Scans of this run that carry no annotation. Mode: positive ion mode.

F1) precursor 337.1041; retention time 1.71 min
(189.084, 12)
(191.083, 14)
(210.993, 16)
(214.043, 16)
(227.069, 17)
(237.068, 12)
(238.086, 13)
(245.983, 11)
(263.008, 16)
(292.110, 12)
(310.942, 12)
(312.864, 13)
(318.924, 13)
(337.103, 100)

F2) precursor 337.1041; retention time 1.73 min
(130.050, 10)
(148.058, 9)
(191.082, 12)
(198.995, 11)
(201.000, 12)
(216.929, 10)
(229.002, 9)
(240.044, 14)
(276.179, 11)
(283.136, 10)
(308.104, 9)
(327.098, 10)
(335.119, 9)
(337.107, 100)

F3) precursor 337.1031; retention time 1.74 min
(115.057, 9)
(120.084, 7)
(141.137, 8)
(147.033, 9)
(170.025, 7)
(173.996, 7)
(206.121, 12)
(217.147, 9)
(236.002, 7)
(248.167, 7)
(265.064, 15)
(273.818, 9)
(297.916, 8)
(337.102, 100)

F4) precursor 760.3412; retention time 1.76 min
(86.096, 8)
(129.102, 7)
(171.077, 5)
(183.143, 7)
(185.092, 11)
(213.085, 5)
(392.455, 4)
(473.468, 5)
(478.247, 5)
(575.745, 4)
(589.215, 4)
(645.176, 4)
(753.880, 6)
(760.344, 100)

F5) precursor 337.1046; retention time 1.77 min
(142.087, 10)
(143.057, 9)
(146.027, 9)
(149.008, 9)
(185.094, 11)
(206.115, 10)
(227.050, 14)
(247.054, 10)
(263.009, 10)
(315.998, 14)
(329.182, 10)
(331.207, 11)
(335.217, 16)
(337.108, 100)

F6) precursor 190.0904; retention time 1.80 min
(76.040, 7)
(86.094, 11)
(86.993, 8)
(95.047, 8)
(101.041, 15)
(105.035, 7)
(120.981, 6)
(144.100, 6)
(145.091, 8)
(153.051, 9)
(173.065, 58)
(174.071, 20)
(176.038, 7)
(190.092, 100)

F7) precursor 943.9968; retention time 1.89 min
(412.215, 8)
(417.747, 9)
(498.157, 7)
(498.813, 17)
(552.139, 8)
(632.372, 8)
(642.237, 8)
(652.611, 8)
(671.756, 9)
(732.902, 8)
(819.275, 9)
(922.006, 8)
(931.635, 8)
(943.996, 100)

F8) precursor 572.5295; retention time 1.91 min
(215.100, 24)
(258.151, 17)
(313.159, 16)
(356.073, 15)
(369.963, 17)
(376.459, 15)
(393.218, 17)
(430.090, 15)
(480.761, 15)
(480.990, 15)
(526.510, 100)
(566.553, 24)
(569.714, 17)
(570.320, 31)

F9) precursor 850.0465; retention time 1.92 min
(245.938, 7)
(319.937, 7)
(388.692, 6)
(465.746, 8)
(503.761, 6)
(543.980, 8)
(623.476, 6)
(675.932, 8)
(675.988, 7)
(755.501, 7)
(769.812, 7)
(808.002, 100)
(809.011, 22)
(818.200, 7)

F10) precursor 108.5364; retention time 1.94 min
(86.006, 59)
(87.006, 100)
(99.013, 33)

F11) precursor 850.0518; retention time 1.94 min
(141.106, 7)
(187.111, 7)
(246.920, 8)
(257.006, 5)
(426.968, 7)
(438.338, 6)
(483.234, 5)
(675.987, 19)
(676.984, 6)
(807.930, 9)
(807.999, 100)
(808.999, 14)
(834.668, 6)
(850.048, 30)

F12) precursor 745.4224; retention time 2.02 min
(119.064, 9)
(136.075, 10)
(168.117, 9)
(253.166, 18)
(274.121, 10)
(284.178, 9)
(337.889, 12)
(486.253, 9)
(564.692, 10)
(604.760, 12)
(712.360, 11)
(742.013, 9)
(742.332, 11)
(745.417, 100)

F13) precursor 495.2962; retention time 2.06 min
(85.035, 10)
(112.962, 12)
(120.072, 10)
(136.079, 10)
(223.081, 11)
(223.127, 12)
(225.094, 11)
(292.133, 11)
(324.172, 16)
(368.174, 12)
(429.247, 12)
(466.270, 11)
(478.262, 16)
(495.302, 100)

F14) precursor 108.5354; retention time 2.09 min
(87.004, 21)
(96.011, 30)
(97.517, 40)
(98.513, 100)
(105.015, 9)
(106.537, 12)

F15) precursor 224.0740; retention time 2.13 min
(106.002, 12)
(116.002, 9)
(120.081, 29)
(129.983, 9)
(135.028, 21)
(145.988, 11)
(171.031, 10)
(177.012, 12)
(179.146, 9)
(181.034, 12)
(193.817, 10)
(200.960, 10)
(219.049, 10)
(224.074, 100)

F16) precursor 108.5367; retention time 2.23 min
(78.002, 41)
(87.002, 100)
(96.003, 53)
(98.015, 58)

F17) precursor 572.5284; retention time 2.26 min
(84.080, 31)
(129.100, 60)
(149.009, 22)
(164.983, 18)
(328.130, 16)
(454.103, 23)
(463.095, 14)
(501.762, 21)
(526.506, 55)
(527.004, 15)
(566.055, 17)
(568.860, 13)
(570.560, 100)
(570.802, 57)

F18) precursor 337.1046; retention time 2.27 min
(88.040, 11)
(131.000, 9)
(166.977, 12)
(197.145, 8)
(202.910, 10)
(207.962, 9)
(234.164, 9)
(259.028, 10)
(262.038, 15)
(272.081, 9)
(290.115, 10)
(312.007, 8)
(335.231, 12)
(337.106, 100)

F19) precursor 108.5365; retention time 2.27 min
(77.999, 19)
(87.006, 100)
(96.009, 70)

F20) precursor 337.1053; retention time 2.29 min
(115.035, 10)
(168.996, 9)
(177.094, 9)
(232.002, 13)
(241.001, 9)
(253.057, 9)
(270.945, 13)
(270.999, 8)
(277.972, 11)
(294.239, 11)
(309.903, 11)
(331.215, 11)
(335.181, 24)
(337.104, 100)

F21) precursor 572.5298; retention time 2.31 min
(277.901, 21)
(323.376, 20)
(411.734, 23)
(418.973, 24)
(443.086, 20)
(481.160, 18)
(526.502, 100)
(527.004, 27)
(527.259, 16)
(543.746, 16)
(553.029, 16)
(564.622, 18)
(570.530, 17)
(570.817, 17)

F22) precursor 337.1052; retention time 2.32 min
(131.007, 11)
(149.013, 13)
(192.056, 11)
(206.945, 11)
(211.135, 14)
(237.012, 13)
(280.947, 11)
(295.012, 13)
(311.075, 11)
(316.930, 12)
(331.220, 16)
(332.686, 10)
(335.175, 11)
(337.106, 100)

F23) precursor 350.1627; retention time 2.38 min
(132.010, 18)
(151.150, 8)
(193.124, 7)
(195.088, 10)
(211.079, 12)
(212.109, 11)
(227.062, 9)
(230.115, 10)
(243.910, 9)
(245.986, 8)
(258.112, 15)
(274.999, 7)
(305.016, 10)
(350.165, 100)

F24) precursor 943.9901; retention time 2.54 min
(353.190, 14)
(430.206, 12)
(524.320, 13)
(576.154, 12)
(636.010, 16)
(664.858, 16)
(699.855, 15)
(742.199, 13)
(765.259, 13)
(915.416, 13)
(918.416, 12)
(939.977, 17)
(940.059, 15)
(943.994, 100)

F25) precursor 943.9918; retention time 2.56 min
(171.081, 16)
(242.951, 10)
(310.155, 10)
(559.463, 11)
(584.299, 17)
(664.568, 12)
(780.192, 10)
(790.718, 17)
(804.195, 11)
(864.369, 12)
(938.930, 13)
(940.960, 11)
(941.207, 13)
(943.985, 100)

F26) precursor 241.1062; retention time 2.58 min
(143.008, 8)
(152.068, 5)
(160.054, 6)
(166.005, 4)
(174.049, 6)
(181.085, 6)
(184.962, 10)
(207.017, 7)
(209.878, 12)
(220.004, 10)
(230.938, 6)
(234.989, 5)
(241.105, 100)

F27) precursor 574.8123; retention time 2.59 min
(86.095, 6)
(105.056, 4)
(129.101, 5)
(202.130, 4)
(245.092, 4)
(284.137, 3)
(358.176, 4)
(359.184, 3)
(517.265, 3)
(526.501, 14)
(526.997, 5)
(552.401, 3)
(573.266, 3)
(574.808, 100)

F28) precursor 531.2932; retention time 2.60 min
(84.081, 11)
(104.052, 16)
(133.060, 8)
(159.119, 7)
(215.120, 9)
(245.095, 14)
(343.211, 7)
(358.180, 7)
(427.098, 9)
(470.284, 10)
(523.754, 9)
(525.356, 9)
(528.803, 8)
(531.297, 100)

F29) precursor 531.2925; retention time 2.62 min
(104.052, 94)
(120.084, 100)
(145.038, 69)
(146.066, 73)
(148.090, 67)
(327.219, 73)
(341.130, 73)
(400.203, 74)
(430.673, 73)
(447.923, 74)
(493.504, 80)
(505.494, 88)
(527.815, 90)
(528.993, 98)

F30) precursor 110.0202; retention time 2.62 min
(87.003, 99)
(90.953, 26)
(93.018, 17)
(95.012, 21)
(95.033, 14)
(96.010, 47)
(99.015, 100)
(107.025, 21)
(110.020, 36)

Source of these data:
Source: Mus musculus
Acquired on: maXis
Preparation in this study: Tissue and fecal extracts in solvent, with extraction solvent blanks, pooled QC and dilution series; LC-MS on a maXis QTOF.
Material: small intestine
Treatment: Streptococcus with saline
Study: CalTech murine model autism study
